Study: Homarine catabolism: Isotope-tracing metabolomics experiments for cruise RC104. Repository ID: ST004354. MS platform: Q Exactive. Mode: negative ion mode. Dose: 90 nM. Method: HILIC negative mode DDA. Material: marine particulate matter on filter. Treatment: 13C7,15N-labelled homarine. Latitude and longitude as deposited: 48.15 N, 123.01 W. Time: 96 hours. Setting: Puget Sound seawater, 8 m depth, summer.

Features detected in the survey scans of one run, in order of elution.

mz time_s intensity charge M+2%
463.849 1468 1.2e5 - -
94.912 1469 1.5e5 - -
61.017 1471 5.3e5 - -
632.806 1472 1.3e5 - -
470.837 1472 1.2e5 - -
176.057 1473 1.2e5 - -
496.335 1475 1.5e5 - -
443.354 1475 1.5e5 - -
463.350 1475 1.4e5 - -
65.997 1476 1.2e6 - -
546.850 1476 1.4e5 - -
99.055 1476 1.4e5 - -
411.884 1476 1.3e5 - -
813.729 1476 1.2e5 - -
117.029 1477 1.5e5 - -
134.071 1477 1.4e5 - -
304.901 1477 1.3e5 - -
181.072 1477 1.2e5 - -
685.788 1479 1.4e5 - -
90.018 1479 1.2e5 - -
420.864 1480 2.4e5 - -
696.779 1480 1.8e5 - -
503.824 1482 1.6e5 - -
716.788 1482 1.3e5 - -
101.023 1482 1.3e5 - -
221.067 1482 1.2e5 - -
100.998 1483 5.9e5 - -
61.017 1483 3.5e5 - -
860.046 1483 1.7e5 - -
674.777 1483 1.6e5 - -
724.772 1483 1.2e5 - -
322.393 1484 1.2e5 - -
587.797 1485 1.3e5 - -
683.814 1486 1.2e5 - -
165.030 1486 1.2e5 - -
65.997 1487 1.2e6 - -
196.072 1487 1.2e5 - -
548.829 1487 1.1e5 - -
94.040 1488 1.3e5 - -
746.751 1489 2.0e5 - -
443.354 1489 1.5e5 - -
693.761 1491 1.8e5 - -
747.787 1491 1.2e5 - -
825.227 1492 1.2e5 - -
376.906 1492 1.2e5 - -
155.964 1493 2.6e5 - -
676.110 1493 1.3e5 - -
185.971 1494 1.2e5 - -
137.054 1495 1.4e5 - -
